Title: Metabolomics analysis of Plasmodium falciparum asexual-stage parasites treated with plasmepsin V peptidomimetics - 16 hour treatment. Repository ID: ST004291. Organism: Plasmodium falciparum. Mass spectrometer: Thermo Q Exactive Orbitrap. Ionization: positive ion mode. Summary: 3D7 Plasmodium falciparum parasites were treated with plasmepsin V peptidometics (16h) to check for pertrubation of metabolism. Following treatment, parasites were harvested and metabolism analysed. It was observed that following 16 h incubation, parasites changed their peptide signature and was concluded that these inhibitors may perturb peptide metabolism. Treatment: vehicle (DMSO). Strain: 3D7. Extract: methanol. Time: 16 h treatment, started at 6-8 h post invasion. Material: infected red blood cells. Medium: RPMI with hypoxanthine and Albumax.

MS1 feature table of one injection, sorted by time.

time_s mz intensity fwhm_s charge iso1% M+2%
1776 664.346 4.5e4 66 - - -
1779 790.319 5.2e4 18 - - -
1779 748.828 3.4e4 14 - - -
1783 843.801 3.6e4 18 - - -
1784 759.820 3.5e4 11 - - -
1786 1041.766 6.0e4 12 - - -
1786 340.189 5.2e4 13 - - -
1786 453.237 3.8e4 15 - - -
1786 227.138 3.8e4 15 - - -
1787 280.162 3.4e4 11 - - -
1788 696.819 4.0e4 17 - - -
1788 706.838 3.4e4 5 - - -
1789 1032.748 4.6e4 15 - - -
1790 453.409 5.3e4 5 - - -
1790 413.288 4.5e4 9 - - -
1790 453.220 3.9e4 20 - - -
1790 664.849 3.5e4 15 - - -
1791 225.196 8.8e4 50 - - -
1791 506.873 6.1e4 14 - - -
1791 495.882 6.0e4 16 - - -
1792 132.964 3.7e4 7 - - -
1792 185.042 3.5e4 16 - - -
1793 780.800 5.0e4 37 - - -
1793 675.337 4.4e4 15 - - -
1794 453.276 6.0e4 49 - - -
1794 475.872 4.6e4 25 - - -
1794 340.717 3.3e4 13 - - -
1795 958.282 3.6e4 17 - - -
1796 1147.728 4.0e4 8 - - -
1798 173.081 3.8e4 7 - - -
1799 227.199 4.7e4 15 - - -
1799 816.701 4.3e4 14 - - -
1799 844.772 3.9e4 13 - - -
1802 340.327 7.0e4 10 - - -
1802 227.212 5.0e4 6 - - -
1802 622.356 3.7e4 12 2 63 -
1802 227.130 3.7e4 10 - - -
1804 528.855 3.6e4 17 - - -
1805 1012.739 3.5e4 10 - - -
1808 539.846 4.6e4 18 - - -
1808 1200.715 4.2e4 12 - - -
1809 759.319 5.2e4 36 - - -
1809 444.873 3.8e4 5 - - -
1809 675.337 4.8e4 8 - - -
1809 340.340 3.4e4 7 - - -
1810 475.873 4.5e4 6 - - -
1810 1158.719 4.2e4 10 - - -
1811 227.138 3.5e4 16 - - -
1814 592.832 3.9e4 17 - - -
1815 506.873 6.5e4 29 - - -
1816 759.820 3.7e4 13 - - -
1820 770.309 3.5e4 15 - - -
1821 832.311 4.2e4 18 2 62 -
1821 580.365 3.8e4 8 - - -
1822 916.295 4.9e4 3 - - -
1822 517.865 4.7e4 22 - - -
1822 665.818 4.0e4 13 - - -
1822 340.315 3.8e4 33 - - -
1822 497.855 3.6e4 17 - - -
1823 475.872 4.1e4 7 - - -
1824 1095.744 3.4e4 16 - - -
1825 1147.730 5.5e4 6 - - -
1835 251.164 6.7e4 17 - - -
1836 928.756 4.2e4 4 - - -
1836 317.172 3.8e4 25 - - -
1836 644.338 3.4e4 4 - - -
1837 843.801 3.4e4 21 - - -
1838 198.128 1.6e5 33 1 18 -
1838 748.327 4.3e4 6 - - -
1838 453.892 3.6e4 8 - - -
1839 581.837 4.9e4 34 - - -
1839 760.789 4.7e4 32 - - -
1839 1125.745 3.7e4 14 - - -
1839 132.102 3.5e4 5 - - -
1841 227.199 4.9e4 25 - - -
1844 435.854 4.2e4 19 - - -
1844 1242.702 4.2e4 8 - - -
1844 833.784 4.0e4 8 - - -
1845 475.873 4.0e4 5 - - -
1845 928.755 3.5e4 7 - - -
1847 340.178 4.1e4 11 - - -
1847 874.302 3.8e4 6 - - -
1847 698.791 4.5e4 38 - - -
1847 1273.700 3.5e4 27 - - -
1849 398.884 3.9e4 12 - - -
1850 340.328 6.4e4 13 - - -
1851 340.293 4.4e4 17 - - -
1851 874.302 3.9e4 19 - - -
1852 528.855 5.1e4 35 - - -
1852 304.248 3.9e4 10 - - -
1852 1095.743 3.4e4 16 - - -
1855 969.776 3.5e4 25 - - -
1856 664.347 3.9e4 7 - - -
1857 791.791 3.7e4 6 - - -
1857 770.308 3.3e4 15 - - -
1858 185.042 4.5e4 10 - - -
1858 499.827 3.6e4 6 - - -
1858 196.133 3.5e4 7 - - -
1860 343.305 5.6e4 6 - - -
1860 1011.765 4.5e4 22 - - -
1861 843.802 4.0e4 14 - - -
1862 916.292 3.5e4 6 - - -
1863 227.152 3.7e4 5 - - -
1863 340.179 3.6e4 8 - - -
1864 280.162 4.0e4 10 - - -
1864 340.315 4.0e4 34 - - -
1865 217.180 4.7e4 5 - - -
1865 1095.248 3.9e4 9 - - -
1865 132.964 3.6e4 8 - - -
1865 342.265 3.6e4 11 - - -
1866 453.410 4.7e4 5 - - -
1866 1001.747 3.8e4 7 - - -
1866 969.274 3.6e4 17 - - -
1866 129.102 3.5e4 9 - - -
1866 633.347 3.4e4 10 - - -
1868 633.848 4.3e4 14 - - -
1868 759.820 3.9e4 6 - - -
1869 256.059 3.4e4 9 - - -
1870 453.892 3.6e4 11 - - -
1871 340.191 5.2e4 11 - - -
1871 227.199 4.8e4 21 - - -
1871 227.138 4.0e4 12 - - -
1873 927.782 3.7e4 5 - - -
1873 1263.706 3.4e4 9 - - -
1873 720.774 3.4e4 5 - - -
1874 843.301 7.4e4 36 - - -
1875 495.882 5.1e4 9 - - -
1875 1053.256 3.6e4 18 - - -
1875 623.828 3.6e4 16 - - -
1875 1095.743 3.5e4 19 - - -
1876 885.793 5.8e4 21 - - -
1876 517.866 5.0e4 10 - - -
1876 816.701 4.0e4 11 - - -
1878 215.128 3.7e4 12 - - -
1879 1116.733 4.5e4 25 - - -
1880 466.843 7.0e4 10 - - -
1880 698.786 3.9e4 9 - - -
1882 1242.703 5.0e4 33 - - -
1882 132.964 3.7e4 9 - - -
1883 453.448 3.4e4 10 - - -
1885 528.855 4.3e4 30 - - -
1885 707.809 3.7e4 14 - - -
1885 832.810 3.5e4 5 - - -
1886 1116.733 5.0e4 24 - - -
1886 227.152 4.6e4 18 - - -
1888 696.816 5.6e4 15 - - -
1888 340.190 4.7e4 21 - - -
1888 1209.730 4.2e4 10 - - -
1890 790.821 3.5e4 11 - - -
1892 227.138 3.4e4 17 - - -
1894 759.319 4.6e4 20 - - -
1894 959.757 3.9e4 6 - - -
1895 780.798 5.3e4 9 - - -
1898 1167.737 3.7e4 11 - - -
1900 969.272 5.0e4 5 - - -
1900 165.054 3.9e4 4 - - -
1907 340.327 4.1e4 6 - - -
1907 340.179 3.9e4 6 - - -
1907 227.212 3.5e4 9 - - -
1908 453.410 5.7e4 10 - - -
1909 698.791 5.3e4 14 - - -
1910 1200.712 4.0e4 6 - - -
1910 706.338 5.1e4 12 - - -
1910 980.264 3.4e4 5 - - -
1912 475.873 4.7e4 12 - - -
1912 885.293 4.2e4 20 - - -
1912 433.883 3.5e4 11 - - -
1912 506.873 5.2e4 10 - - -
